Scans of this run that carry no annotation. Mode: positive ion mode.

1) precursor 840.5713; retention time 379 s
mz:
104.1099; 146.9831; 341.3034; 342.3029; 459.2475; 485.2616; 487.1316; 487.2787; 488.2799; 489.2838; 518.3200; 544.3406; 546.3509; 547.3550; 548.3583
Height:
2; 34; 24; 3; 4; 5; 3; 77; 15; 2; 4; 2; 100; 17; 3

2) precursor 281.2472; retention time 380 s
mz:
104.1134; 109.0996; 123.1174; 125.0010; 126.0046; 133.0950; 133.1063; 136.9341; 147.0950; 149.0237; 149.1224; 154.9451; 161.1320; 163.1471; 172.9528; 184.0733; 190.9631; 210.9559; 216.9725; 228.9758; 240.0929; 246.9854
Height:
23; 14; 10; 26; 10; 11; 13; 14; 9; 100; 9; 12; 14; 12; 17; 60; 55; 13; 13; 14; 11; 13

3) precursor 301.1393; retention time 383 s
mz:
104.1113; 125.0011; 131.0036; 136.9335; 143.0845; 149.0189; 154.9421; 172.9530; 184.0743; 190.9610; 192.9580; 198.9548; 208.9771; 210.9401; 210.9701; 214.9661; 216.9807; 228.9790; 230.9935; 246.9558; 246.9911; 258.0456
Height:
10; 8; 7; 18; 5; 7; 15; 27; 41; 100; 6; 7; 9; 5; 8; 5; 10; 59; 10; 13; 35; 5

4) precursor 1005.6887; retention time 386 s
mz:
104.1100; 184.0737; 185.0795; 506.3581; 524.2202; 524.3686; 525.3714; 526.3736; 546.3522
Height:
12; 28; 2; 4; 2; 100; 30; 6; 3

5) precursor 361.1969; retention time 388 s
mz:
125.0062; 130.0806; 130.9984; 139.0831; 161.1402; 163.1526; 172.9499; 184.0331; 184.0746; 208.1620; 253.1945; 318.1420; 359.2270; 361.1961
Height:
3; 3; 4; 4; 5; 4; 3; 4; 13; 3; 5; 4; 4; 100

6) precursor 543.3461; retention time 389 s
mz:
104.1098; 146.9829; 341.3022; 365.3018; 485.2641; 487.2779; 488.2805
Height:
26; 12; 11; 3; 2; 100; 9

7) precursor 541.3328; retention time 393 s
mz:
102.0251; 102.0587; 103.0599; 104.1091; 120.0655; 140.0659; 146.9828; 181.0111; 184.0742; 185.0753; 199.0271; 217.0292; 341.3019; 342.3062; 365.2221; 365.2983; 366.2990; 367.3036; 368.2997; 407.3241; 473.3039; 487.2745
Height:
5; 58; 6; 10; 3; 4; 3; 4; 41; 5; 6; 7; 83; 26; 4; 100; 23; 6; 5; 3; 5; 10

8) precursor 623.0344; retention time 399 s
mz:
289.9388; 290.9305; 329.9513; 331.9463; 333.9517; 351.9616; 352.9507; 393.9716; 395.9637; 411.9884; 413.9742; 415.9774; 455.9883; 457.9890; 475.9907; 477.9893; 478.9928; 540.0076; 541.0071; 557.9330; 558.0173; 623.0325
Height:
9; 7; 7; 16; 6; 12; 7; 31; 7; 6; 17; 14; 26; 9; 30; 43; 6; 100; 12; 6; 36; 92

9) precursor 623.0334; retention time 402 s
mz:
176.9920; 265.0103; 283.0190; 289.9424; 331.9522; 341.3053; 342.3111; 353.9566; 393.9695; 413.9790; 415.9732; 443.2564; 455.9883; 457.9814; 461.2598; 475.9963; 477.9883; 540.0044; 540.9792; 541.0160; 558.0150; 623.0317
Height:
9; 11; 30; 6; 13; 23; 8; 6; 24; 19; 15; 15; 21; 12; 8; 25; 40; 100; 8; 11; 30; 82

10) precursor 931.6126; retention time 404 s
mz:
104.1126; 149.1193; 163.1070; 175.1482; 201.1652; 208.0675; 309.2135; 339.2702; 340.2784; 414.2974; 415.3001; 416.3204; 432.3056; 433.3192; 464.2826; 465.2851; 466.2616; 877.5764; 878.5825; 895.5943; 896.6072; 913.5771
Height:
4; 4; 4; 3; 12; 8; 4; 12; 5; 69; 20; 5; 9; 5; 100; 25; 7; 7; 5; 10; 6; 4

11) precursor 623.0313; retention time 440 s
mz:
274.9307; 287.9465; 289.9398; 290.9203; 311.9492; 329.9498; 331.9540; 351.9620; 353.9471; 393.9709; 413.9792; 415.9683; 455.9838; 456.9978; 457.9751; 475.9956; 477.9891; 478.9861; 540.0045; 541.0012; 558.0140; 623.0311
Height:
5; 7; 9; 6; 6; 5; 12; 6; 5; 31; 16; 14; 20; 6; 7; 23; 36; 8; 100; 13; 35; 86

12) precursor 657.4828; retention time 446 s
mz:
121.1014; 219.1755; 259.1702; 267.1207; 277.1423; 323.1735; 325.1810; 339.2757; 340.2916; 349.1992; 351.1423; 351.2233; 352.2253; 353.2315; 363.3131; 369.2036; 370.2106; 373.2136; 375.2217; 376.2253; 379.2300; 433.1094
Height:
3; 3; 5; 6; 3; 4; 2; 8; 4; 5; 5; 100; 25; 4; 2; 3; 3; 2; 16; 4; 3; 2

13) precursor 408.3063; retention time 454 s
mz:
136.0502; 136.0748; 150.0945; 152.0723; 164.0737; 164.1042; 178.1203; 179.1292; 184.0745; 192.1373; 206.1534; 248.1591; 250.1787; 251.1790; 266.1693; 331.2025; 351.2253; 352.2398; 354.1461; 357.2393; 364.2529; 406.2871
Height:
6; 21; 18; 7; 6; 27; 44; 10; 10; 8; 24; 14; 100; 12; 33; 6; 17; 6; 6; 9; 10; 6

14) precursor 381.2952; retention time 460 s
mz:
142.9867; 149.0090; 181.0497; 186.0160; 189.0067; 217.1883; 381.2939
Height:
3; 3; 7; 3; 7; 4; 100

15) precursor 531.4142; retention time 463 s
mz:
154.0898; 158.9697; 174.0394; 175.0915; 219.1376; 265.1927; 399.2857; 418.2507; 418.3258; 419.3289; 443.2719; 485.4028; 529.3750; 531.4100
Height:
23; 3; 4; 3; 4; 3; 3; 6; 42; 15; 12; 3; 4; 100

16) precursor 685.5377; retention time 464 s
mz:
175.1252; 281.1808; 325.1986; 325.2199; 326.2097; 327.1689; 327.2256; 328.2273; 328.3014; 329.2187; 329.2478; 353.2402; 354.2454; 377.2386; 381.3023; 413.2878; 414.2939; 420.3600; 549.3778; 683.4647
Height:
3; 3; 4; 5; 3; 9; 100; 13; 3; 6; 5; 10; 4; 5; 9; 3; 3; 3; 3; 5

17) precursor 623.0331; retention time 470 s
mz:
269.9434; 285.9472; 287.9476; 289.9469; 290.9290; 308.9272; 331.9535; 351.9432; 373.9640; 393.9707; 411.9857; 413.9748; 415.9728; 455.9895; 475.9871; 477.9891; 539.8876; 540.0070; 541.0034; 558.0181; 559.0229; 623.0332
Height:
8; 6; 7; 9; 8; 6; 15; 10; 8; 31; 7; 19; 15; 37; 28; 37; 8; 100; 13; 32; 7; 96

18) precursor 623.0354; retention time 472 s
mz:
269.9215; 289.9391; 291.9443; 331.9564; 351.9604; 373.9548; 393.9695; 395.9729; 413.9689; 415.9733; 455.9877; 457.9815; 475.9796; 477.9946; 539.8937; 540.0052; 540.9656; 541.0065; 558.0154; 559.0132; 602.0201; 623.0328
Height:
6; 6; 8; 12; 10; 7; 18; 9; 8; 15; 20; 10; 21; 39; 6; 100; 6; 14; 34; 6; 6; 91

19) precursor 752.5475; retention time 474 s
mz:
147.1228; 147.9979; 158.0899; 186.1167; 199.1500; 201.1680; 292.1751; 327.2427; 337.2484; 400.2733; 412.2939; 430.3041; 437.1788; 452.2802; 454.2972; 470.2861; 471.2831; 472.2823; 677.5125; 750.4680; 750.5195; 752.5410
Height:
7; 4; 6; 6; 4; 4; 5; 4; 8; 4; 9; 5; 4; 7; 6; 100; 30; 7; 6; 6; 15; 71

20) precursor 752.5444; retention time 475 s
mz:
184.0753; 215.1857; 223.1448; 295.2511; 319.2414; 327.2167; 337.1876; 353.2464; 379.2364; 394.2557; 412.2829; 413.2914; 470.2029; 470.2861; 471.2325; 471.2889; 472.2608; 472.2930; 487.2686; 750.4399; 750.5295; 752.5481
Height:
7; 8; 7; 7; 6; 8; 6; 7; 6; 8; 8; 7; 10; 100; 9; 33; 8; 7; 7; 7; 11; 79

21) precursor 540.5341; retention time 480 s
mz:
104.1071; 109.1057; 140.0745; 146.9758; 256.2624; 257.2674; 259.1370; 274.2744; 275.2700; 283.2664; 284.2971; 285.2957; 311.2214; 311.2926; 312.2970; 313.2990; 331.2186; 343.2164; 357.2727; 483.2501; 485.2539; 540.5283
Height:
6; 4; 5; 4; 84; 30; 10; 10; 5; 34; 37; 6; 5; 100; 18; 6; 4; 7; 5; 8; 24; 76

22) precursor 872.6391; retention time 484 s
mz:
140.0711; 184.0697; 185.0449; 185.0819; 454.0864; 464.2705; 472.3048; 473.1956; 473.3051; 870.6295; 872.6382
Height:
1; 7; 1; 1; 1; 1; 14; 1; 5; 1; 100

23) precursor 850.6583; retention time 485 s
mz:
158.0856; 161.1323; 177.1276; 201.1621; 215.1771; 226.1417; 231.1745; 238.1431; 254.2031; 255.2138; 256.1926; 321.2528; 339.2593; 340.2537; 365.3210; 366.3207; 383.3278; 384.3243; 414.2994; 415.3037; 416.3066; 432.3005
Height:
8; 5; 4; 8; 5; 5; 3; 5; 4; 10; 3; 5; 11; 4; 35; 12; 14; 4; 100; 16; 7; 11

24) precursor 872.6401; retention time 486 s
mz:
125.0007; 147.1243; 184.0739; 184.8900; 185.0764; 209.0845; 336.8795; 365.3304; 464.2795; 472.2996; 473.3066; 870.6085; 872.6381
Height:
6; 5; 30; 6; 6; 6; 5; 5; 10; 19; 10; 6; 100

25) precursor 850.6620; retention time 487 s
mz:
104.1114; 158.0601; 184.0715; 189.1617; 201.1530; 203.1463; 231.1769; 238.1457; 253.1983; 255.2041; 278.1779; 321.2513; 339.2607; 365.3190; 366.3278; 383.3241; 414.2226; 414.2983; 415.3077; 416.3004; 432.3041; 832.6434
Height:
7; 6; 9; 9; 12; 7; 6; 9; 8; 10; 7; 11; 14; 41; 8; 17; 9; 100; 20; 10; 11; 7

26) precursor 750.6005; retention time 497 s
mz:
131.9998; 158.9705; 184.0705; 184.8848; 189.0245; 216.9138; 301.1410; 302.1477; 311.2244; 317.2179; 360.3291; 413.0983; 413.1524; 413.2679; 414.2692; 415.2522; 454.2936; 468.2620; 470.2775; 576.4692; 732.5165; 748.5069
Height:
2; 3; 3; 3; 3; 4; 13; 3; 8; 3; 2; 4; 3; 100; 28; 3; 4; 8; 13; 3; 4; 3

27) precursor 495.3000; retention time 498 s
mz:
104.1145; 125.0042; 182.9779; 184.0733; 226.2536; 226.9539; 314.2835; 326.8195; 493.3124; 495.2983
Height:
5; 3; 4; 22; 6; 4; 3; 3; 3; 100

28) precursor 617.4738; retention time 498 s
mz:
173.1361; 195.1021; 221.9157; 226.9499; 262.2312; 287.1722; 287.2450; 303.2474; 315.2097; 320.1416; 334.2488; 335.2195; 336.2200; 337.2218; 352.0147; 415.9765; 476.0006; 539.9973; 615.4635; 617.4723
Height:
7; 7; 7; 8; 7; 5; 6; 6; 7; 6; 5; 74; 14; 6; 5; 10; 5; 8; 52; 100

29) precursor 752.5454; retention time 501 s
mz:
145.1046; 216.9235; 238.1521; 312.2182; 335.2372; 350.1951; 357.1996; 412.2818; 413.1874; 413.2685; 414.2679; 454.2854; 468.2640; 470.2815; 471.2537; 471.2939; 493.2617; 578.4907; 734.5301; 749.4885; 750.5309; 752.5402
Height:
4; 5; 4; 4; 4; 4; 5; 5; 10; 25; 5; 5; 4; 18; 4; 6; 6; 4; 4; 4; 17; 100

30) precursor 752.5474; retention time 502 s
mz:
158.9579; 200.9585; 216.9303; 226.9593; 325.2072; 403.4678; 414.2964; 436.2769; 452.2712; 453.2774; 454.1997; 454.2898; 455.2670; 455.3034; 469.2786; 470.1968; 470.2880; 471.2918; 677.4816; 735.5209; 750.5291; 752.5452
Height:
2; 2; 5; 4; 4; 2; 2; 3; 9; 2; 5; 47; 2; 2; 2; 3; 18; 8; 2; 2; 6; 100

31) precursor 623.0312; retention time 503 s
mz:
204.9738; 269.9430; 289.9530; 290.9330; 331.9604; 351.9529; 353.9468; 373.9641; 393.9747; 413.9569; 415.9688; 455.9855; 457.9849; 475.9948; 477.9905; 478.9745; 539.9386; 540.0046; 541.0041; 558.0197; 621.4386; 623.0345
Height:
6; 8; 7; 6; 18; 15; 9; 9; 20; 10; 14; 24; 17; 17; 39; 7; 11; 84; 15; 48; 7; 100

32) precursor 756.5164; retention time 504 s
mz:
158.9634; 184.0712; 226.9537; 321.2520; 325.2110; 436.2882; 452.2714; 454.1880; 454.2923; 455.2976; 456.2932; 470.2984; 471.2673; 471.2956; 477.2172; 752.4929; 752.5423; 753.4653; 753.5518; 754.5024; 754.5540; 756.5170
Height:
5; 7; 8; 8; 5; 4; 6; 6; 100; 28; 15; 4; 6; 5; 4; 7; 16; 9; 31; 9; 15; 77

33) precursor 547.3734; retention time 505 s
mz:
104.1113; 105.1179; 158.9640; 175.1424; 184.0719; 184.8837; 219.1409; 226.8759; 252.8514; 263.1523; 294.8740; 325.2310; 487.2759; 545.4247; 547.3738
Height:
2; 2; 3; 2; 2; 2; 13; 3; 2; 2; 2; 2; 5; 4; 100

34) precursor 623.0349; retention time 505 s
mz:
204.9743; 216.9251; 226.9546; 289.9496; 291.9424; 331.9538; 351.9610; 352.9470; 353.9530; 393.9700; 413.9796; 415.9720; 455.9919; 457.9807; 475.9711; 476.0092; 477.9875; 478.9732; 540.0010; 541.0109; 558.0149; 623.0325
Height:
6; 6; 10; 6; 7; 21; 7; 6; 6; 23; 10; 21; 16; 11; 8; 18; 42; 10; 78; 12; 25; 100

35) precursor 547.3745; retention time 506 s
mz:
104.0812; 104.1114; 108.0915; 121.0829; 125.1026; 184.8865; 219.1374; 252.8774; 294.8508; 487.2709; 544.3803; 545.2794; 545.4153; 547.3802
Height:
5; 6; 8; 5; 5; 7; 12; 6; 5; 9; 6; 5; 6; 100

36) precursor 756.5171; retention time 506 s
mz:
184.0780; 184.8932; 216.9272; 339.2368; 395.2328; 407.2183; 414.2938; 452.2615; 454.2933; 455.3000; 470.2845; 471.2872; 472.2795; 474.2656; 476.2713; 477.2725; 478.2935; 752.5412; 753.4546; 753.5440; 754.5394; 756.5129
Height:
9; 7; 15; 8; 7; 8; 10; 10; 55; 13; 38; 36; 9; 9; 64; 30; 8; 27; 9; 44; 17; 100

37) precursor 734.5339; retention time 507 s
mz:
98.0230; 199.1299; 200.9546; 226.9574; 293.2108; 321.2535; 337.2569; 338.2549; 339.2603; 355.2672; 356.2708; 412.2857; 413.2715; 414.2933; 430.2857; 431.2874; 436.2886; 454.2896; 455.2927; 456.2847; 732.5082; 734.5296
Height:
4; 4; 7; 4; 4; 4; 5; 10; 5; 4; 4; 5; 5; 7; 9; 5; 5; 100; 29; 8; 43; 64

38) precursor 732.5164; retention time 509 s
mz:
158.0789; 161.1416; 173.1383; 199.1485; 290.1837; 319.2390; 337.2495; 355.2604; 379.2581; 412.2801; 414.3031; 430.2940; 436.2851; 452.2142; 452.2769; 453.2856; 454.2072; 454.2916; 455.2962; 456.2985; 476.2805; 732.5139
Height:
3; 3; 3; 3; 3; 4; 8; 5; 3; 9; 6; 4; 5; 3; 15; 4; 6; 100; 29; 4; 3; 73

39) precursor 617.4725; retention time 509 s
mz:
195.0970; 200.9577; 216.9170; 216.9403; 220.9591; 221.1128; 235.1332; 298.0936; 299.1935; 317.2146; 333.2092; 335.2171; 336.2240; 337.2223; 358.2082; 359.2184; 393.9494; 393.9774; 540.0016; 615.4274; 615.4729; 617.4772
Height:
31; 6; 5; 5; 6; 7; 13; 5; 6; 12; 6; 77; 19; 8; 5; 6; 5; 6; 14; 14; 14; 100

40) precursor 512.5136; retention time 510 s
mz:
184.8858; 207.1140; 256.2569; 257.2642; 262.8350; 283.2664; 375.2072; 443.3056; 509.3118; 510.3179; 512.5171
Height:
5; 3; 10; 4; 3; 11; 3; 3; 3; 4; 100

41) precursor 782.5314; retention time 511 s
mz:
351.2244; 436.2777; 454.2917; 455.2958; 456.2961; 782.5336
Height:
4; 5; 100; 28; 5; 68

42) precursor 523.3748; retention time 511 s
mz:
107.0888; 146.1724; 148.0086; 161.1382; 184.0423; 184.0752; 184.8895; 203.1418; 219.1324; 252.8782; 327.2230; 371.2128; 486.2657; 521.4177; 523.3749
Height:
5; 2; 4; 2; 3; 13; 4; 2; 10; 3; 3; 2; 3; 3; 100

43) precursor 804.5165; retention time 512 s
mz:
184.0707; 476.2730; 477.2213; 477.2772; 478.2841; 804.5179
Height:
6; 100; 5; 27; 4; 38

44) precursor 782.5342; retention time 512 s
mz:
351.2295; 379.2609; 436.2887; 454.2914; 455.2948; 456.2965; 782.5317
Height:
5; 3; 6; 100; 29; 5; 64

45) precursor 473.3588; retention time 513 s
mz:
200.9582; 219.1381; 220.1298; 229.0422; 429.3661; 473.3574
Height:
17; 9; 5; 3; 3; 100

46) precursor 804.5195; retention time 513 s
mz:
148.0117; 184.0762; 200.9535; 226.9445; 326.9110; 336.9280; 343.2282; 396.8945; 476.2714; 477.2748; 478.2788; 526.1884; 526.2426; 804.5209
Height:
3; 8; 8; 4; 3; 3; 2; 2; 100; 25; 5; 3; 4; 45

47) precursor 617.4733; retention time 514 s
mz:
135.1108; 147.1127; 195.1005; 216.9219; 221.1035; 235.1210; 313.1776; 317.2131; 335.1659; 335.2176; 336.1965; 336.2297; 337.2237; 359.2224; 364.1678; 483.3004; 539.9911; 540.0248; 558.0200; 614.5074; 615.4523; 617.4738
Height:
2; 2; 8; 2; 3; 2; 2; 4; 4; 27; 3; 6; 3; 2; 2; 2; 4; 4; 3; 2; 5; 100

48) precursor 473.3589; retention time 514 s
mz:
135.0009; 200.9562; 294.9068; 336.9292; 454.2839; 456.3222; 473.3531
Height:
10; 29; 5; 5; 5; 5; 100

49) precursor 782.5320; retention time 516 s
mz:
148.0029; 339.2652; 351.2352; 379.2587; 436.2887; 437.2738; 442.3003; 454.2033; 454.2916; 455.2448; 455.2951; 456.2981; 476.2753; 477.2769; 478.2841; 486.2429; 780.2707; 780.3317; 780.5103; 782.5280
Height:
5; 3; 3; 2; 6; 2; 2; 4; 54; 3; 14; 3; 100; 23; 4; 3; 2; 2; 44; 31

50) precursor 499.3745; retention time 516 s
mz:
158.9635; 184.0782; 184.8830; 219.1348; 220.1414; 226.9295; 226.9568; 303.1989; 303.2323; 499.3737
Height:
1; 1; 1; 17; 3; 1; 2; 1; 1; 100

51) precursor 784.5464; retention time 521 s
mz:
174.9508; 184.0772; 200.9542; 378.9137; 436.2733; 454.1787; 454.2906; 455.1962; 455.2998; 456.2982; 476.2730; 477.2716; 482.3192; 483.3034; 504.2895; 780.5246; 781.4945; 781.5471; 782.4141; 782.4600; 782.5338; 784.5455
Height:
4; 8; 8; 4; 6; 4; 100; 6; 29; 6; 15; 7; 5; 3; 4; 4; 6; 5; 4; 4; 13; 62

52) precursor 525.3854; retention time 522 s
mz:
104.1044; 159.0900; 184.0746; 184.8815; 216.9043; 219.1366; 252.8439; 341.3172; 521.4294; 523.3567; 525.3893
Height:
5; 3; 10; 6; 4; 8; 3; 3; 3; 5; 100

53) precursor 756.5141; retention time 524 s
mz:
454.2930; 476.2727; 477.2800; 478.2832; 756.5118
Height:
3; 100; 24; 4; 49

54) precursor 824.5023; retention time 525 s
mz:
184.0765; 200.9560; 226.9485; 320.8641; 380.2750; 463.2179; 476.1346; 476.2717; 477.1705; 477.2783; 478.2861; 499.2789; 567.3787; 756.3571; 756.5148; 757.5233; 758.3860; 758.5298; 759.5392; 760.5372; 822.4719; 822.5857
Height:
3; 3; 3; 3; 4; 3; 3; 64; 3; 20; 10; 3; 6; 5; 100; 50; 5; 36; 14; 5; 4; 3

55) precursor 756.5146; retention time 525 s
mz:
454.2868; 470.2971; 471.2933; 476.2735; 477.2743; 478.2715; 753.5387; 754.5706; 756.5159
Height:
3; 2; 3; 100; 26; 4; 2; 3; 45

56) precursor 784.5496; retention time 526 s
mz:
184.0717; 216.9256; 310.9259; 325.2181; 339.2613; 378.9214; 402.2722; 436.2789; 446.8928; 454.2914; 455.3003; 456.2927; 476.2156; 476.2627; 477.2445; 482.3308; 511.3104; 730.4868; 781.5244; 781.5665; 782.5062; 784.5472
Height:
17; 6; 5; 10; 5; 9; 5; 7; 6; 100; 29; 9; 5; 5; 6; 6; 5; 7; 6; 6; 8; 40

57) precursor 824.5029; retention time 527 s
mz:
104.1130; 200.9564; 226.9494; 454.3142; 474.2312; 474.2659; 476.1873; 476.2742; 477.2695; 478.2813; 543.2545; 623.4675; 756.2888; 756.3664; 756.5190; 757.5336; 758.5087; 758.5394; 759.4777; 759.5306; 822.5115; 824.5056
Height:
7; 8; 22; 6; 8; 11; 10; 98; 29; 6; 10; 6; 9; 11; 100; 62; 30; 39; 8; 14; 7; 15

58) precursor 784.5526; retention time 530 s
mz:
184.0647; 200.9645; 216.9274; 226.9356; 336.9107; 351.2286; 378.9092; 446.9062; 454.2952; 476.2711; 477.2137; 477.2744; 504.2975; 505.2987; 506.2992; 780.5913; 781.5678; 781.6147; 782.3530; 782.4307; 782.5392; 784.5481
Height:
6; 5; 7; 6; 4; 5; 6; 7; 15; 100; 7; 27; 30; 7; 5; 5; 5; 5; 10; 10; 55; 28

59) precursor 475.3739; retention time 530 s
mz:
134.9883; 135.0054; 184.8858; 200.9602; 219.0746; 219.1351; 472.2798; 472.3077; 473.2716; 473.3096; 475.3748
Height:
5; 14; 5; 6; 7; 22; 6; 9; 7; 8; 100

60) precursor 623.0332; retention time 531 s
mz:
216.9288; 226.9538; 245.9442; 269.2467; 269.9386; 291.9380; 331.9562; 343.2238; 391.9759; 393.9654; 395.9642; 413.9789; 415.9742; 455.9796; 457.9825; 476.0023; 477.9883; 539.9077; 540.0066; 541.0068; 558.0212; 623.0323
Height:
23; 30; 13; 14; 19; 15; 18; 19; 15; 39; 12; 24; 39; 19; 21; 22; 42; 12; 100; 24; 33; 99

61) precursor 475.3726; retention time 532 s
mz:
200.9496; 219.0959; 219.1356; 220.1431; 242.8459; 456.2948; 472.3053; 473.2970; 475.3729
Height:
3; 2; 14; 3; 2; 1; 3; 4; 100

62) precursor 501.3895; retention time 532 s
mz:
158.9654; 184.8934; 185.9745; 219.0788; 219.1351; 220.1369; 226.9505; 252.8711; 458.3296; 499.3289; 499.3703; 501.3885
Height:
5; 2; 1; 1; 22; 4; 3; 2; 1; 1; 1; 100

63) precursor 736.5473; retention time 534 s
mz:
175.1509; 200.9533; 201.1675; 215.1799; 226.9519; 321.2565; 323.2539; 324.2588; 339.2636; 373.2115; 414.2929; 415.3025; 436.2801; 437.2490; 452.2739; 453.2743; 454.2933; 455.2943; 456.3019; 734.4736; 734.5359; 736.5458
Height:
5; 11; 7; 6; 7; 6; 24; 11; 6; 5; 23; 8; 5; 7; 63; 20; 67; 21; 5; 13; 44; 100

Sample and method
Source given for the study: animalia
Instrument: maXis
Preparation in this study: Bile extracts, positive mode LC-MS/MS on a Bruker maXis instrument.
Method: positive mode LC-MS/MS, maXis
Material: bile
Data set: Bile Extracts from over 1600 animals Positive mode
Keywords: Bile Acids, Animals, Bile Salts
Repository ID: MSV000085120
